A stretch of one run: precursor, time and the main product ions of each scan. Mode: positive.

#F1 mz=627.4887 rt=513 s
m=115.077 h=178
m=117.089 h=125
m=157.122 h=539
m=175.132 h=158
m=215.161 h=164
m=233.175 h=192
m=262.205 h=108
m=290.726 h=231
m=291.219 h=112
m=348.769 h=200
m=429.279 h=120
m=447.323 h=116
m=618.959 h=1000
m=619.463 h=735
m=619.964 h=298
m=620.467 h=115
m=621.435 h=254
m=621.937 h=267

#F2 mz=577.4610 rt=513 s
m=115.111 h=139
m=117.091 h=158
m=173.153 h=318
m=231.194 h=105
m=233.173 h=78
m=269.719 h=206
m=270.222 h=84
m=272.197 h=81
m=289.233 h=101
m=298.740 h=117
m=327.759 h=120
m=356.779 h=79
m=415.321 h=71
m=568.934 h=1000
m=569.434 h=575
m=569.935 h=238
m=570.439 h=101
m=571.411 h=242

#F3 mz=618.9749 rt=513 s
m=117.090 h=500
m=157.122 h=1000
m=175.132 h=220
m=215.163 h=773
m=233.176 h=592
m=235.158 h=333
m=250.203 h=191
m=262.202 h=223
m=264.180 h=309
m=290.723 h=525
m=293.204 h=337
m=298.744 h=241
m=319.744 h=312
m=320.246 h=195
m=331.246 h=191
m=348.767 h=195
m=553.384 h=188
m=617.432 h=298

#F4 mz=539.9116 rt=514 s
m=115.111 h=453
m=117.090 h=350
m=173.153 h=1000
m=174.157 h=149
m=175.132 h=157
m=214.153 h=124
m=231.194 h=324
m=233.174 h=342
m=243.176 h=261
m=269.719 h=469
m=270.220 h=146
m=272.196 h=223
m=289.235 h=188
m=298.739 h=271
m=299.243 h=130
m=327.760 h=140
m=347.279 h=123
m=539.912 h=931

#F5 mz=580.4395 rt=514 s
m=115.112 h=173
m=117.090 h=100
m=173.153 h=359
m=175.132 h=62
m=231.194 h=125
m=233.174 h=111
m=269.719 h=86
m=272.197 h=100
m=289.237 h=87
m=568.933 h=446
m=569.435 h=524
m=569.937 h=229
m=570.443 h=70
m=571.409 h=206
m=571.908 h=141
m=577.447 h=865
m=577.947 h=1000
m=578.450 h=630

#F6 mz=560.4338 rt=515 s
m=115.076 h=136
m=115.111 h=631
m=117.091 h=537
m=173.153 h=1000
m=174.154 h=168
m=175.133 h=398
m=231.197 h=295
m=232.188 h=195
m=233.173 h=563
m=289.235 h=136
m=291.217 h=369
m=349.255 h=230
m=541.400 h=139
m=550.379 h=295
m=550.873 h=233
m=557.438 h=882
m=558.439 h=678
m=558.892 h=274

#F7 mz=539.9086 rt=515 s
m=115.112 h=328
m=117.090 h=250
m=173.153 h=573
m=175.133 h=162
m=214.155 h=149
m=231.195 h=256
m=233.175 h=222
m=241.201 h=160
m=243.175 h=163
m=269.718 h=295
m=270.220 h=163
m=272.196 h=112
m=272.697 h=86
m=289.235 h=117
m=298.739 h=167
m=301.214 h=113
m=327.758 h=108
m=539.913 h=1000

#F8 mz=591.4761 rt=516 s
m=115.075 h=189
m=173.151 h=333
m=195.146 h=164
m=231.197 h=340
m=233.167 h=176
m=579.916 h=283
m=580.902 h=201
m=582.953 h=642
m=583.450 h=365
m=587.908 h=359
m=588.077 h=289
m=588.412 h=1000
m=588.510 h=182
m=588.918 h=843
m=589.087 h=176
m=589.409 h=824
m=589.503 h=182
m=589.892 h=245

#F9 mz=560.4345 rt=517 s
m=115.076 h=72
m=115.112 h=363
m=117.091 h=330
m=159.138 h=65
m=173.154 h=1000
m=174.157 h=107
m=175.133 h=485
m=203.164 h=64
m=231.196 h=275
m=233.175 h=445
m=234.178 h=94
m=291.216 h=262
m=349.259 h=184
m=407.298 h=154
m=465.341 h=92
m=523.383 h=68
m=557.439 h=108
m=558.442 h=103

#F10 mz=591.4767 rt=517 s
m=173.154 h=464
m=193.016 h=375
m=199.132 h=223
m=366.147 h=330
m=376.243 h=223
m=579.904 h=339
m=582.948 h=571
m=583.443 h=563
m=583.956 h=259
m=586.402 h=241
m=587.908 h=420
m=588.384 h=705
m=588.404 h=741
m=588.476 h=232
m=588.887 h=732
m=589.381 h=1000
m=589.421 h=553
m=589.877 h=420

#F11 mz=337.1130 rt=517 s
m=118.870 h=760
m=136.077 h=1000
m=139.149 h=840
m=149.129 h=800
m=297.147 h=840
m=335.227 h=680

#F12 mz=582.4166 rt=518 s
m=115.112 h=27
m=117.088 h=36
m=173.153 h=89
m=214.154 h=32
m=231.193 h=25
m=233.177 h=29
m=243.176 h=49
m=272.198 h=29
m=289.235 h=23
m=301.218 h=35
m=330.237 h=28
m=371.239 h=23
m=571.412 h=153
m=571.913 h=124
m=572.412 h=54
m=578.953 h=27
m=579.925 h=1000
m=580.426 h=812

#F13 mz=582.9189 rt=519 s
m=115.113 h=51
m=117.091 h=32
m=173.153 h=101
m=214.154 h=76
m=231.194 h=66
m=243.175 h=87
m=272.197 h=70
m=289.237 h=26
m=301.218 h=45
m=330.237 h=32
m=371.239 h=26
m=487.323 h=27
m=571.413 h=145
m=571.915 h=147
m=572.415 h=71
m=579.925 h=1000
m=580.427 h=982
m=580.928 h=550

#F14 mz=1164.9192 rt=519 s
m=115.115 h=270
m=117.092 h=200
m=157.125 h=190
m=173.155 h=430
m=231.191 h=130
m=542.780 h=210
m=677.550 h=150
m=1159.796 h=940
m=1160.068 h=190
m=1160.796 h=1000
m=1161.332 h=180
m=1161.809 h=710
m=1162.798 h=320
m=1163.286 h=190

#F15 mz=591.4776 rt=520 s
m=115.113 h=127
m=173.153 h=365
m=231.194 h=263
m=233.170 h=137
m=249.048 h=110
m=307.103 h=125
m=539.268 h=110
m=568.936 h=150
m=579.905 h=118
m=580.901 h=108
m=582.949 h=292
m=583.450 h=333
m=583.953 h=105
m=587.910 h=360
m=588.383 h=900
m=588.888 h=669
m=589.381 h=1000
m=589.884 h=495

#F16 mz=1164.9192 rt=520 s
m=174.155 h=185
m=231.198 h=204
m=521.305 h=185
m=1119.831 h=130
m=1159.785 h=472
m=1160.793 h=1000
m=1161.690 h=157
m=1161.795 h=518
m=1161.997 h=130
m=1162.786 h=352

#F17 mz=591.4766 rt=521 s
m=115.111 h=133
m=173.152 h=380
m=191.000 h=81
m=231.194 h=158
m=233.172 h=103
m=249.047 h=89
m=307.101 h=77
m=568.930 h=154
m=579.399 h=94
m=579.898 h=116
m=580.404 h=140
m=582.952 h=353
m=583.454 h=178
m=587.914 h=309
m=588.387 h=603
m=588.883 h=1000
m=589.380 h=653
m=589.880 h=368

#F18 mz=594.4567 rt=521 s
m=115.110 h=124
m=117.091 h=64
m=173.152 h=91
m=231.196 h=50
m=233.171 h=43
m=289.233 h=69
m=568.934 h=49
m=569.431 h=52
m=582.952 h=218
m=583.457 h=125
m=583.953 h=50
m=590.890 h=93
m=591.392 h=97
m=591.463 h=848
m=591.891 h=119
m=591.963 h=1000
m=592.465 h=349
m=592.542 h=62

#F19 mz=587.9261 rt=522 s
m=115.112 h=418
m=173.153 h=620
m=174.153 h=221
m=191.020 h=289
m=231.195 h=236
m=233.174 h=266
m=247.050 h=190
m=251.164 h=224
m=280.184 h=262
m=305.091 h=240
m=307.107 h=304
m=481.221 h=198
m=579.398 h=1000
m=579.905 h=460
m=580.395 h=426
m=582.950 h=669
m=583.459 h=335
m=584.409 h=327

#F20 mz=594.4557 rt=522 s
m=115.111 h=119
m=173.154 h=166
m=232.195 h=63
m=291.217 h=66
m=568.930 h=221
m=569.434 h=59
m=569.940 h=69
m=582.949 h=208
m=583.454 h=161
m=583.957 h=162
m=584.939 h=63
m=590.388 h=63
m=590.889 h=221
m=591.389 h=268
m=591.464 h=770
m=591.890 h=209
m=591.963 h=1000
m=592.467 h=666

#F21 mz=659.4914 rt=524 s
m=157.121 h=153
m=215.164 h=75
m=233.173 h=102
m=264.186 h=81
m=339.287 h=117
m=340.290 h=107
m=495.265 h=224
m=582.400 h=107
m=582.908 h=75
m=602.523 h=144
m=603.522 h=141
m=607.392 h=75
m=647.981 h=98
m=648.475 h=83
m=648.992 h=117
m=656.492 h=1000
m=656.994 h=645
m=657.493 h=458

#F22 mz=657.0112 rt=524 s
m=115.074 h=373
m=117.089 h=308
m=157.122 h=1000
m=233.171 h=239
m=291.216 h=308
m=337.274 h=507
m=338.274 h=348
m=339.290 h=477
m=601.517 h=522
m=602.518 h=298
m=603.538 h=522
m=617.514 h=408
m=618.517 h=413
m=619.529 h=279
m=637.540 h=438
m=647.981 h=657
m=648.486 h=672
m=648.980 h=313

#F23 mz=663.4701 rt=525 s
m=147.117 h=149
m=158.128 h=145
m=184.071 h=145
m=251.047 h=291
m=273.204 h=124
m=307.109 h=131
m=327.077 h=840
m=328.082 h=207
m=383.142 h=313
m=384.144 h=211
m=439.203 h=338
m=495.267 h=196
m=607.389 h=691
m=608.393 h=345
m=659.981 h=320
m=661.452 h=1000
m=661.529 h=149
m=661.949 h=706

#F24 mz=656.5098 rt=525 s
m=113.094 h=258
m=115.075 h=242
m=117.091 h=263
m=157.123 h=900
m=215.166 h=317
m=273.204 h=279
m=337.275 h=387
m=339.290 h=425
m=355.287 h=283
m=601.520 h=425
m=602.517 h=271
m=603.528 h=296
m=617.510 h=308
m=618.516 h=342
m=619.532 h=396
m=647.978 h=1000
m=648.483 h=446
m=650.461 h=367

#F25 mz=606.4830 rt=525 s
m=115.111 h=201
m=117.091 h=182
m=123.045 h=166
m=173.153 h=286
m=175.131 h=81
m=231.196 h=119
m=233.175 h=137
m=243.176 h=121
m=269.720 h=92
m=270.221 h=99
m=305.248 h=81
m=309.222 h=81
m=568.931 h=78
m=597.954 h=1000
m=598.456 h=507
m=598.965 h=189
m=600.438 h=109
m=600.937 h=178

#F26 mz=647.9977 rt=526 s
m=157.122 h=1000
m=206.142 h=315
m=215.163 h=579
m=233.175 h=391
m=255.228 h=269
m=256.232 h=198
m=262.205 h=223
m=264.181 h=234
m=290.726 h=416
m=291.214 h=294
m=293.205 h=203
m=348.767 h=203
m=349.265 h=345
m=371.232 h=203
m=582.903 h=203
m=644.965 h=218
m=645.149 h=198
m=646.473 h=244

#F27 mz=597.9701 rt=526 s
m=115.112 h=261
m=117.091 h=294
m=173.154 h=1000
m=175.135 h=230
m=231.195 h=230
m=232.200 h=203
m=233.174 h=361
m=269.720 h=376
m=270.221 h=264
m=289.238 h=227
m=291.213 h=224
m=298.742 h=564
m=299.243 h=306
m=309.225 h=176
m=327.761 h=258
m=568.929 h=218
m=571.916 h=182
m=594.439 h=285

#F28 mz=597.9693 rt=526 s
m=115.111 h=485
m=117.092 h=309
m=173.153 h=1000
m=175.132 h=211
m=231.193 h=603
m=233.174 h=538
m=269.718 h=782
m=270.222 h=224
m=272.194 h=150
m=289.234 h=193
m=298.738 h=431
m=301.212 h=159
m=327.760 h=197
m=328.264 h=195
m=347.279 h=278
m=356.779 h=184
m=405.322 h=184
m=568.928 h=151

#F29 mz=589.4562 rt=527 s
m=115.074 h=165
m=115.111 h=515
m=117.090 h=487
m=173.153 h=1000
m=175.132 h=436
m=231.194 h=333
m=233.175 h=485
m=243.172 h=136
m=289.238 h=112
m=291.215 h=329
m=349.257 h=152
m=407.298 h=183
m=465.339 h=110
m=586.096 h=148
m=586.429 h=145
m=586.767 h=163
m=587.753 h=181
m=587.912 h=199

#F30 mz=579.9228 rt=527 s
m=115.111 h=101
m=173.153 h=194
m=175.133 h=47
m=231.195 h=87
m=243.176 h=50
m=269.719 h=73
m=272.196 h=43
m=298.741 h=62
m=568.933 h=428
m=569.435 h=435
m=569.937 h=167
m=570.438 h=61
m=571.411 h=257
m=571.913 h=163
m=572.414 h=69
m=577.448 h=573
m=577.949 h=587
m=579.925 h=1000

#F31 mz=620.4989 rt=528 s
m=115.077 h=178
m=115.110 h=178
m=117.092 h=186
m=173.153 h=417
m=175.132 h=155
m=214.156 h=159
m=231.196 h=306
m=233.175 h=210
m=234.182 h=159
m=597.959 h=175
m=612.474 h=325
m=612.971 h=206
m=616.936 h=361
m=617.432 h=1000
m=617.814 h=167
m=617.937 h=480
m=618.414 h=413
m=618.905 h=163

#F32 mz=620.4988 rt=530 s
m=115.111 h=235
m=117.090 h=209
m=173.153 h=374
m=175.133 h=147
m=231.195 h=197
m=233.169 h=97
m=280.185 h=85
m=608.422 h=227
m=609.410 h=107
m=611.973 h=477
m=612.470 h=223
m=612.973 h=121
m=616.930 h=451
m=617.431 h=1000
m=617.932 h=815
m=618.426 h=383
m=618.901 h=132
m=618.935 h=133

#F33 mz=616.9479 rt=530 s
m=115.111 h=1000
m=117.089 h=450
m=173.153 h=995
m=231.196 h=436
m=249.064 h=480
m=280.186 h=406
m=307.104 h=599
m=503.296 h=356
m=597.955 h=356
m=608.416 h=688
m=608.923 h=826
m=609.422 h=386
m=609.933 h=391
m=611.967 h=579
m=612.469 h=366
m=613.433 h=762
m=613.932 h=401
m=614.477 h=332

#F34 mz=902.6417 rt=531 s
m=97.104 h=650
m=145.122 h=650
m=173.145 h=575
m=231.192 h=600
m=264.145 h=525
m=264.284 h=675
m=347.097 h=575
m=365.101 h=825
m=473.337 h=500
m=598.962 h=650
m=611.409 h=525
m=648.390 h=750
m=649.381 h=375
m=740.550 h=750
m=741.570 h=1000
m=785.546 h=725
m=803.014 h=475
m=873.104 h=475

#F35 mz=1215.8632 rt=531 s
m=92.929 h=593
m=611.429 h=1000
m=771.976 h=704
m=780.607 h=482
m=781.085 h=667
m=1173.472 h=889
m=1214.268 h=815

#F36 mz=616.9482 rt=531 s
m=115.111 h=442
m=117.090 h=205
m=173.154 h=1000
m=231.195 h=340
m=233.175 h=229
m=249.060 h=186
m=251.166 h=167
m=280.183 h=178
m=289.237 h=170
m=305.088 h=226
m=608.423 h=927
m=608.922 h=464
m=609.422 h=620
m=611.969 h=353
m=612.470 h=275
m=612.923 h=237
m=613.432 h=593
m=613.977 h=216

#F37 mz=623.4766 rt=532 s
m=115.112 h=101
m=117.091 h=40
m=173.153 h=37
m=231.196 h=44
m=289.240 h=53
m=597.958 h=76
m=598.460 h=57
m=611.968 h=132
m=612.480 h=91
m=612.973 h=48
m=613.478 h=39
m=619.910 h=94
m=620.412 h=137
m=620.484 h=965
m=620.914 h=74
m=620.987 h=1000
m=621.415 h=50
m=621.489 h=575

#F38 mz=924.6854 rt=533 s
m=252.268 h=77
m=264.266 h=191
m=265.254 h=92
m=282.281 h=323
m=283.279 h=99
m=291.939 h=70
m=300.292 h=130
m=301.288 h=82
m=321.928 h=113
m=565.956 h=96
m=600.557 h=861
m=601.557 h=407
m=602.563 h=115
m=677.971 h=118
m=762.605 h=73
m=789.991 h=188
m=922.012 h=1000
m=923.013 h=306

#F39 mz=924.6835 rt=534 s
m=264.268 h=113
m=265.251 h=68
m=282.279 h=122
m=300.295 h=129
m=341.942 h=78
m=431.948 h=84
m=453.944 h=75
m=543.958 h=103
m=565.963 h=99
m=600.556 h=510
m=601.557 h=160
m=657.965 h=69
m=677.977 h=174
m=678.978 h=90
m=789.984 h=137
m=789.991 h=76
m=922.009 h=1000
m=923.009 h=297

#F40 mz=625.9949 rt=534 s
m=117.092 h=39
m=173.150 h=79
m=175.136 h=50
m=231.194 h=32
m=340.287 h=36
m=349.261 h=54
m=356.780 h=33
m=597.958 h=129
m=598.461 h=76
m=598.955 h=69
m=600.431 h=45
m=622.489 h=101
m=622.961 h=1000
m=623.131 h=45
m=623.465 h=650
m=623.887 h=33
m=623.966 h=344
m=624.463 h=90

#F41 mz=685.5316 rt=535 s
m=117.091 h=324
m=157.123 h=696
m=158.127 h=392
m=175.136 h=294
m=215.166 h=490
m=262.214 h=294
m=273.208 h=451
m=291.214 h=314
m=542.320 h=294
m=611.425 h=1000
m=611.920 h=706
m=612.433 h=402
m=645.414 h=402
m=677.000 h=569
m=677.501 h=490
m=682.899 h=392
m=682.968 h=520
m=683.479 h=333

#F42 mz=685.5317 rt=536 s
m=115.077 h=324
m=117.090 h=346
m=157.120 h=967
m=158.128 h=229
m=215.162 h=302
m=233.171 h=235
m=611.424 h=726
m=611.922 h=1000
m=612.925 h=307
m=676.997 h=458
m=677.502 h=397
m=677.830 h=240
m=679.468 h=235
m=682.380 h=335
m=682.849 h=251
m=682.976 h=380
m=683.489 h=352
m=683.974 h=285

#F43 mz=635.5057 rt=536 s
m=101.095 h=364
m=115.111 h=719
m=117.092 h=655
m=173.153 h=1000
m=233.178 h=336
m=241.199 h=455
m=291.218 h=346
m=327.771 h=373
m=569.435 h=391
m=597.956 h=673
m=598.453 h=719
m=598.962 h=418
m=612.407 h=327
m=626.973 h=900
m=627.472 h=791
m=627.986 h=382
m=629.951 h=382
m=633.414 h=336

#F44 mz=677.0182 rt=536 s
m=117.092 h=157
m=157.122 h=634
m=175.133 h=166
m=184.073 h=689
m=215.164 h=285
m=233.175 h=357
m=235.156 h=162
m=273.206 h=208
m=291.221 h=187
m=319.743 h=238
m=349.265 h=179
m=389.276 h=162
m=464.847 h=174
m=611.421 h=1000
m=611.532 h=162
m=611.922 h=570
m=674.523 h=162
m=675.471 h=170

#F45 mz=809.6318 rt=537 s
m=108.084 h=296
m=115.076 h=283
m=115.111 h=250
m=117.092 h=803
m=173.154 h=1000
m=174.158 h=276
m=197.112 h=237
m=231.194 h=526
m=232.199 h=217
m=289.231 h=336
m=369.257 h=224
m=371.244 h=217
m=611.425 h=382
m=611.924 h=395
m=612.430 h=250
m=621.417 h=224
m=801.108 h=237
m=806.615 h=230

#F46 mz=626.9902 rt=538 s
m=115.111 h=557
m=117.091 h=380
m=173.154 h=1000
m=174.156 h=183
m=175.133 h=195
m=231.194 h=556
m=233.175 h=344
m=241.199 h=180
m=269.717 h=434
m=270.220 h=292
m=289.238 h=266
m=298.740 h=415
m=301.218 h=199
m=327.760 h=317
m=356.783 h=225
m=623.466 h=181
m=624.797 h=243
m=625.132 h=308

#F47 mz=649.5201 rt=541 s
m=99.079 h=87
m=115.113 h=371
m=117.090 h=201
m=118.093 h=77
m=147.048 h=72
m=173.153 h=200
m=175.132 h=92
m=231.195 h=124
m=233.172 h=139
m=269.729 h=79
m=286.268 h=85
m=637.444 h=129
m=640.991 h=262
m=641.501 h=169
m=645.954 h=1000
m=646.456 h=962
m=646.956 h=645
m=647.457 h=371

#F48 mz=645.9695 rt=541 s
m=115.113 h=324
m=117.090 h=276
m=157.122 h=124
m=173.153 h=451
m=231.194 h=160
m=232.201 h=127
m=233.175 h=228
m=309.202 h=160
m=637.439 h=423
m=637.942 h=299
m=638.440 h=197
m=640.991 h=259
m=641.486 h=206
m=641.947 h=597
m=642.453 h=1000
m=642.952 h=234
m=643.004 h=222
m=644.141 h=189

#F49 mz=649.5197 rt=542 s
m=115.111 h=231
m=116.116 h=83
m=117.091 h=74
m=173.153 h=190
m=231.191 h=148
m=233.175 h=74
m=309.209 h=116
m=405.319 h=73
m=626.973 h=128
m=637.434 h=91
m=637.939 h=135
m=640.989 h=220
m=641.994 h=68
m=645.957 h=639
m=646.455 h=1000
m=646.957 h=672
m=647.456 h=357
m=647.931 h=214

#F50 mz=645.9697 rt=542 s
m=115.112 h=297
m=117.091 h=161
m=173.153 h=516
m=175.130 h=219
m=231.196 h=277
m=233.172 h=154
m=280.186 h=204
m=289.235 h=154
m=291.216 h=136
m=626.978 h=156
m=637.438 h=854
m=637.940 h=743
m=638.446 h=141
m=640.996 h=244
m=641.947 h=360
m=642.452 h=1000
m=642.949 h=315
m=643.495 h=181

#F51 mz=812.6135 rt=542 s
m=115.111 h=73
m=117.092 h=77
m=173.153 h=171
m=174.159 h=21
m=175.132 h=37
m=231.196 h=57
m=233.173 h=47
m=347.272 h=22
m=369.261 h=22
m=447.294 h=23
m=801.101 h=21
m=801.601 h=25
m=809.615 h=957
m=810.116 h=1000
m=810.620 h=562

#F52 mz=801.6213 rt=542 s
m=115.112 h=350
m=116.114 h=152
m=117.090 h=257
m=173.153 h=1000
m=175.132 h=195
m=231.194 h=356
m=232.201 h=208
m=269.717 h=327
m=289.235 h=317
m=298.741 h=185
m=299.241 h=152
m=347.280 h=224
m=370.264 h=195
m=414.816 h=185
m=640.449 h=214
m=640.947 h=320
m=737.499 h=168
m=799.902 h=211

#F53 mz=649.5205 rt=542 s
m=115.111 h=288
m=117.090 h=169
m=173.153 h=398
m=174.158 h=84
m=231.194 h=160
m=233.174 h=86
m=627.475 h=90
m=637.443 h=115
m=637.938 h=121
m=638.441 h=97
m=640.995 h=272
m=641.492 h=158
m=641.997 h=99
m=645.954 h=1000
m=646.454 h=968
m=646.955 h=769
m=647.453 h=281
m=647.940 h=100

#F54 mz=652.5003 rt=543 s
m=115.111 h=84
m=117.090 h=72
m=173.153 h=117
m=231.192 h=33
m=233.174 h=31
m=626.973 h=66
m=627.477 h=54
m=640.996 h=70
m=641.492 h=52
m=641.996 h=58
m=648.439 h=42
m=648.932 h=121
m=649.434 h=124
m=649.507 h=1000
m=649.935 h=52
m=650.007 h=930
m=650.365 h=29
m=650.508 h=337

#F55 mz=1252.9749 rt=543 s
m=97.102 h=444
m=115.112 h=333
m=117.088 h=1000
m=173.155 h=611
m=174.152 h=426
m=275.216 h=389
m=305.989 h=370
m=347.283 h=593
m=405.325 h=444
m=640.445 h=333
m=641.438 h=352
m=781.118 h=500
m=785.424 h=389
m=897.845 h=352
m=940.616 h=426
m=1224.474 h=352
m=1235.889 h=426
m=1242.854 h=370

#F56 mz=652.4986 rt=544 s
m=115.112 h=41
m=117.090 h=44
m=173.154 h=90
m=231.196 h=54
m=626.970 h=52
m=627.481 h=45
m=627.974 h=26
m=640.992 h=68
m=641.498 h=28
m=648.426 h=27
m=648.933 h=108
m=649.434 h=81
m=649.506 h=1000
m=649.937 h=42
m=650.007 h=853
m=650.435 h=29
m=650.509 h=428

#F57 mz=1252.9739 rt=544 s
m=115.110 h=810
m=117.090 h=1000
m=158.128 h=476
m=173.150 h=738
m=231.199 h=452
m=264.139 h=524
m=290.245 h=452
m=523.390 h=500
m=636.848 h=452
m=637.426 h=452
m=637.938 h=429
m=640.989 h=548
m=972.665 h=333
m=1236.944 h=310

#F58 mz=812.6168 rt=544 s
m=115.112 h=117
m=116.113 h=20
m=117.090 h=96
m=173.153 h=135
m=174.154 h=32
m=175.132 h=28
m=231.193 h=69
m=232.197 h=25
m=233.172 h=50
m=291.214 h=23
m=298.744 h=28
m=371.236 h=23
m=387.274 h=22
m=802.094 h=27
m=809.615 h=645
m=810.116 h=1000
m=810.621 h=579

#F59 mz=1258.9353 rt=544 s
m=117.091 h=152
m=174.160 h=208
m=232.197 h=152
m=247.044 h=160
m=366.150 h=152
m=638.438 h=144
m=640.450 h=152
m=646.423 h=432
m=646.928 h=296
m=647.431 h=136
m=647.910 h=296
m=786.076 h=200
m=1253.951 h=1000
m=1254.950 h=936
m=1255.941 h=552
m=1256.931 h=192

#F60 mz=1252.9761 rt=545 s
m=115.111 h=1000
m=117.092 h=915
m=173.154 h=617
m=231.196 h=404
m=233.167 h=489
m=630.438 h=404
m=637.436 h=489
m=637.918 h=511
m=638.446 h=489
m=638.932 h=404
m=1054.315 h=447
m=1236.917 h=404

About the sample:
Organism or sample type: Homo sapiens
Instrument: maXis
Sample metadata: material: skin swab
Study: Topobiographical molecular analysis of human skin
